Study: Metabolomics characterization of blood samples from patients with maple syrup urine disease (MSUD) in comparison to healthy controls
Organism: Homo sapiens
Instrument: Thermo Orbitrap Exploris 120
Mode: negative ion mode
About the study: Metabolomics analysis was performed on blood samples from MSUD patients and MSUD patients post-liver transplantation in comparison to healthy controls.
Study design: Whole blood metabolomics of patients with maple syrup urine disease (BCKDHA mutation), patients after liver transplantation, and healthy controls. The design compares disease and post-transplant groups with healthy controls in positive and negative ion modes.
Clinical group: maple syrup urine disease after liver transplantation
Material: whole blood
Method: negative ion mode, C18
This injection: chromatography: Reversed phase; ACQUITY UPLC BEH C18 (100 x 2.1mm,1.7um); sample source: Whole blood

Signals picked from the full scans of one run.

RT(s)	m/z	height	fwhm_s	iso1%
131	670.038	5.3e5	2	18
131	353.200	5.2e5	3	14
131	437.327	3.0e5	9	31
131	430.296	2.4e5	2	-
131	656.022	2.1e5	2	-
131	523.310	2.0e5	2	-
131	595.289	2.0e5	3	-
131	389.270	1.1e5	6	-
131	493.354	9.9e4	10	-
131	636.238	8.5e4	3	-
131	802.487	8.0e4	6	-
131	663.030	7.1e4	2	-
131	726.544	6.6e4	5	-
131	788.524	6.5e4	4	-
131	351.254	5.9e4	8	-
131	283.228	3.5e5	10	-
131	183.012	1.2e5	3	-
131	322.247	1.1e5	5	-
131	501.146	1.0e5	2	-
131	441.359	1.0e5	3	-
131	509.294	1.0e5	4	-
131	81.296	9.2e4	4	-
131	695.413	8.9e4	2	-
131	429.205	8.7e4	3	-
131	469.353	7.9e4	7	-
131	446.233	7.7e4	2	-
131	507.321	7.6e4	3	-
131	413.327	7.5e4	5	-
131	884.537	7.5e4	16	-
131	673.012	7.3e4	3	-
131	187.134	6.9e4	9	-
131	383.280	6.2e4	5	-
132	762.508	7.5e5	16	52
132	410.162	3.8e5	4	21
132	761.581	3.4e5	14	-
132	407.187	3.2e5	4	24
132	425.110	3.1e5	2	20
132	864.576	2.7e5	17	-
132	576.331	1.6e5	4	-
132	355.249	1.2e5	5	-
132	698.513	1.0e5	21	-
132	709.429	9.1e4	2	-
132	673.481	8.8e4	12	-
132	423.161	8.6e4	3	-
132	431.193	8.5e4	14	-
132	389.179	8.3e4	2	-
132	173.118	8.1e4	8	-
132	699.497	8.0e4	19	-
132	502.144	7.8e4	3	-
132	813.548	6.6e4	8	-
132	438.270	2.2e5	9	22
132	417.301	1.1e5	7	-
132	431.209	9.9e4	3	-
132	816.576	6.5e4	2	-
132	397.227	3.2e5	3	-
132	299.250	1.9e5	2	-
132	804.399	1.0e5	2	51
132	669.296	9.9e4	3	-
132	748.529	9.7e4	24	-
132	451.343	1.7e5	8	35
132	253.217	1.6e5	5	-
132	367.285	1.2e5	4	-
132	546.365	9.8e4	6	-
132	437.274	6.0e4	5	-
133	225.186	4.6e5	4	13
133	483.369	3.1e5	8	36
133	580.339	2.2e5	4	37
133	323.190	1.3e5	3	-
133	533.385	9.0e4	12	-
133	657.459	7.7e4	4	-
133	117.056	7.6e4	15	-
133	633.176	1.8e5	4	-
133	441.253	1.8e5	2	-
133	696.165	1.6e5	4	-
133	626.346	1.4e5	2	-
133	673.192	1.3e5	4	-
133	205.160	1.1e5	4	-
133	812.545	1.0e5	30	-
133	457.236	9.7e4	4	-
133	474.263	5.9e4	3	-
133	201.958	1.5e5	5	-
133	830.592	9.5e4	14	-
133	668.170	8.0e4	2	-
133	429.333	6.1e4	2	-
134	429.301	3.6e5	3	28
134	500.323	1.0e5	8	-
134	888.561	9.8e4	5	-
134	505.354	9.6e4	12	-
134	355.285	7.9e4	4	-
134	115.921	5.5e5	32	-
134	632.173	4.6e5	4	-
134	403.195	2.4e5	4	18
134	74.910	2.1e5	4	-
134	650.139	1.2e5	4	45
134	677.158	9.7e4	4	-
134	430.354	8.9e4	2	-
134	697.169	8.7e4	4	-
134	371.317	8.5e4	5	-
134	309.244	8.5e4	9	-
134	75.021	6.7e4	3	-
134	526.315	7.7e5	2	25
134	672.188	2.8e5	4	-
134	660.168	2.7e5	4	40
134	512.300	1.6e5	2	-
134	275.202	1.2e5	5	-
134	403.268	1.1e5	6	-
134	485.279	8.4e4	4	-
134	402.272	6.7e4	4	-
134	424.247	2.8e5	2	-
134	783.501	1.0e5	12	-
134	375.237	9.4e4	2	-
134	425.327	8.6e4	10	-
135	588.331	1.9e5	3	49
135	367.216	1.2e5	2	-
135	428.338	8.5e4	5	-
135	894.623	7.7e4	11	-
135	572.381	7.6e4	8	-
135	373.275	6.6e4	1	-
135	452.278	5.3e5	3	25
135	507.369	1.9e5	11	-
135	528.274	1.4e5	2	-
135	280.236	1.2e5	4	-
135	405.268	1.0e5	22	-
135	395.267	7.3e4	4	-
135	385.238	7.1e4	3	-
135	671.475	6.8e4	3	-
135	439.125	6.7e4	2	-
135	395.317	6.4e4	4	-
135	285.271	5.8e4	5	-
135	239.060	5.0e5	3	-
135	213.186	2.8e5	5	-
135	482.349	2.3e5	4	37
135	424.178	1.6e5	4	-
135	582.281	1.5e5	3	-
135	315.235	1.5e5	4	-
135	421.203	1.5e5	4	-
135	445.224	1.0e5	2	-
135	600.204	1.0e5	2	-
135	407.242	7.8e4	3	-
135	376.256	6.7e4	2	-
135	450.263	4.8e5	4	23
135	299.202	2.7e5	2	-
135	538.315	2.0e5	3	28
135	377.252	1.3e5	3	-
135	361.187	1.1e5	2	-
135	664.383	9.2e4	6	-
135	359.242	8.1e4	3	-
135	692.414	6.9e4	1	-
135	455.338	6.8e4	13	-
135	548.381	6.6e4	5	-
135	444.320	6.5e4	4	-
136	473.283	3.8e5	3	25
136	564.344	2.7e5	3	30
136	485.385	2.2e5	5	34
136	223.028	1.9e5	3	-
136	574.396	1.7e5	9	-
136	367.231	1.4e5	5	-
136	490.281	1.1e5	2	-
136	199.134	9.8e4	7	-
136	468.273	9.6e4	3	-
136	447.312	8.7e4	7	-
136	497.385	8.3e4	6	-
136	240.059	8.2e4	4	-
136	508.373	7.1e4	10	-
136	307.195	2.0e5	3	-
136	570.341	1.4e5	4	-
136	443.317	1.9e5	4	-
136	133.031	1.2e5	25	-
136	701.352	1.0e5	3	-
136	128.960	6.6e4	36	-
137	489.359	2.5e5	6	36
137	251.202	2.3e5	4	-
137	581.321	1.4e5	2	51
137	445.296	1.2e5	3	-
137	553.411	1.1e5	6	-
137	267.233	5.2e5	3	21
137	77.257	3.6e5	3	-
137	337.206	3.2e5	4	-
137	782.498	1.9e5	11	-
137	77.369	1.1e5	3	-
137	504.310	1.1e5	3	-
137	85.250	7.6e4	3	-
137	961.482	7.5e4	2	-
137	810.492	6.7e4	6	-
137	75.700	6.3e4	2	-
137	784.477	6.2e4	3	-
137	554.302	6.0e4	2	-
137	342.265	5.9e4	2	-
137	413.248	5.9e4	4	-
137	187.098	2.9e5	5	-
137	608.357	2.5e5	3	37
137	379.252	2.5e5	3	-
137	660.350	1.4e5	3	-
137	765.248	1.2e5	3	-
137	369.301	1.2e5	7	-
137	432.261	1.1e5	2	-
137	77.588	1.1e5	3	-
137	824.545	9.5e4	9	-
137	82.028	6.7e4	4	-
137	831.595	6.0e4	2	-
137	379.245	1.9e5	5	-
137	671.268	1.9e5	3	46
137	239.202	1.6e5	5	-
137	433.257	1.5e5	3	-
137	383.242	7.6e4	4	-
137	830.495	6.3e4	5	-
137	173.082	6.3e4	5	-
137	752.560	5.9e4	3	-
138	171.103	5.9e5	3	11
138	496.268	2.8e5	4	26
138	453.359	1.7e5	10	36
138	381.247	1.2e5	7	-
138	393.302	1.2e5	8	-
138	494.312	7.6e4	2	-
138	96.020	7.1e4	15	-
138	469.390	6.1e4	5	-
138	751.434	6.0e4	3	-
138	347.226	3.5e5	4	19
138	597.305	3.2e5	4	32
138	415.322	1.8e5	3	35
138	890.575	1.0e5	5	-
138	628.362	6.3e4	4	-
138	439.343	7.6e5	4	26
138	839.564	4.3e5	15	-
138	394.263	3.1e5	24	-
138	720.446	1.0e5	4	-
138	510.388	9.2e4	10	-
138	697.357	8.3e4	3	-
138	431.317	2.9e5	4	29
138	293.249	1.8e5	3	-
138	483.273	9.8e4	4	-
138	441.359	9.7e4	6	-
139	480.273	3.4e5	4	28
139	283.228	2.8e5	2	-
139	419.317	1.9e5	7	-
139	604.363	4.0e5	4	38
139	596.526	2.6e5	15	-
139	599.501	2.5e5	12	45
139	381.232	2.3e5	2	-
139	509.289	2.0e5	3	25
139	566.310	1.6e5	4	-
139	438.262	1.3e5	4	-
139	313.275	7.6e4	7	-
139	353.270	7.0e4	2	-
139	611.489	7.0e4	6	-
139	315.254	6.5e4	3	-
139	809.517	5.2e5	15	-
139	502.294	3.4e5	4	33
139	353.216	2.7e5	5	-
139	509.385	2.4e5	11	-
139	788.506	1.9e5	5	52
139	502.339	1.8e5	5	-
139	435.296	1.2e5	21	-
139	431.226	1.2e5	4	-
139	507.273	8.9e4	3	-
139	652.347	6.6e4	3	-
139	345.282	6.4e4	10	-
139	494.289	4.5e5	4	27
139	449.327	1.3e5	9	-
139	592.326	1.1e5	4	-
139	265.217	7.3e4	3	-
139	507.292	7.2e4	2	-
139	434.336	6.5e4	2	-
139	858.521	5.9e4	3	-
140	415.264	7.1e5	4	26
140	478.259	5.4e5	3	22
140	489.278	3.0e5	3	-
140	285.244	2.7e5	4	-
140	650.404	2.5e5	3	44
140	854.592	2.0e5	13	-
140	515.189	1.6e5	3	-
140	378.277	1.4e5	15	-
140	518.393	1.1e5	16	-
140	451.240	9.9e4	5	-
140	373.275	9.3e4	4	-
140	409.236	4.0e5	4	20
140	713.352	9.7e4	3	-
140	393.294	7.9e4	15	-
140	463.343	6.6e5	4	29
140	433.332	2.1e5	5	-
140	635.508	1.5e5	3	-
140	555.442	1.3e5	16	-
140	589.447	1.3e5	12	-
140	407.265	1.1e5	4	-
140	508.349	8.6e4	13	-
140	475.343	8.0e4	11	-
140	333.226	7.9e4	1	-
140	115.040	6.5e4	2	-
140	489.323	6.2e4	10	-
141	441.279	3.5e5	3	-
141	520.305	3.0e5	4	23
141	412.343	2.8e5	4	29
141	607.473	2.7e5	1	37
141	504.275	2.4e5	3	-
141	535.401	1.8e5	13	47
141	526.339	1.8e5	3	34
141	425.258	1.4e5	2	-
141	75.809	1.3e5	3	-
141	321.211	1.2e5	4	-
141	423.273	9.9e4	3	-
141	649.523	8.8e4	2	-
141	694.357	7.7e4	3	-
141	352.286	6.6e4	1	-
141	819.639	6.0e4	5	-
141	465.359	5.4e5	14	32
141	385.236	2.7e5	3	-
141	353.306	1.8e5	4	-
141	594.342	1.6e5	6	-
141	789.548	1.5e5	10	-
141	339.233	1.1e5	2	-
141	648.352	1.0e5	5	-
141	351.221	9.9e4	2	-
141	630.378	9.0e4	4	-
141	269.249	8.7e4	12	-
141	493.300	8.3e4	2	-
141	395.264	6.9e4	4	-
141	517.390	2.3e5	17	-
141	513.416	1.6e5	8	35
141	724.529	1.6e5	8	55
141	398.328	1.4e5	3	-
141	492.378	1.1e5	9	-
141	509.332	1.1e5	3	-
141	597.530	1.0e5	10	-
141	460.283	9.7e4	4	-
141	490.281	9.7e4	2	-
141	221.082	8.6e4	12	-
141	582.510	8.6e4	9	-
141	311.296	8.3e4	19	-
141	636.511	7.8e4	1	-
141	556.445	7.6e4	12	-
141	293.176	6.7e4	4	-
141	556.385	6.0e4	4	-
141	380.257	4.7e5	6	-
141	512.404	2.3e5	11	-
141	855.595	1.0e5	14	-
141	552.295	9.6e4	5	-
141	435.273	9.6e4	4	-
141	335.220	9.0e4	2	-
141	498.391	7.3e4	2	-
142	377.273	6.0e5	24	-
142	869.611	5.0e5	15	33
142	458.349	4.8e5	3	27
142	833.519	4.5e5	9	-
142	351.290	2.8e5	5	-
142	435.252	2.1e5	5	-
142	410.328	1.6e5	4	-
142	395.317	1.2e5	8	-
142	360.193	1.2e5	4	-
142	367.244	9.8e4	10	-
142	535.304	9.2e4	3	-
142	451.266	9.0e4	2	-
142	582.401	8.2e4	6	-
142	515.374	8.1e4	9	-
142	407.317	7.6e4	7	-
142	525.416	7.6e4	6	-
142	555.427	6.7e4	4	-
142	464.278	3.1e5	4	37
142	508.328	2.6e5	4	-
142	859.535	2.0e5	11	-
142	359.242	1.5e5	3	-
142	383.317	1.1e5	5	-
142	285.271	8.9e4	6	-
142	585.305	6.2e4	2	-
142	510.283	1.2e5	3	-
142	484.328	7.4e4	4	-
142	708.598	7.2e4	3	-
142	484.364	4.6e5	3	32
142	600.412	4.3e5	4	37
142	421.332	2.7e5	8	42
142	815.564	2.4e5	17	-
142	637.341	1.7e5	4	-
142	353.343	1.3e5	14	-
142	574.456	1.1e5	6	-
142	576.331	1.1e5	8	-
142	422.268	8.9e4	3	-
142	507.315	8.2e4	3	-
143	239.060	3.5e5	4	-
143	638.331	2.5e5	5	34
143	670.394	2.5e5	3	47
143	409.332	1.2e5	7	-
143	470.349	9.9e4	2	-
143	352.294	8.5e4	2	-
143	424.343	7.2e4	3	-
143	632.357	7.1e4	4	-
143	664.383	6.6e4	2	-
143	358.242	5.2e5	6	-
143	684.409	4.2e5	4	33
143	319.228	2.6e5	2	-
143	622.373	2.2e5	4	-
143	69.808	1.4e5	1	-
143	634.373	1.4e5	6	-
143	652.323	1.2e5	3	-
143	306.135	1.2e5	4	-
143	381.260	9.8e4	6	-
143	117.020	9.7e4	10	-
143	115.021	9.1e4	18	-
143	731.308	8.1e4	2	-
143	787.496	7.7e4	11	-
143	737.532	7.0e4	3	-
143	201.958	5.9e4	2	-
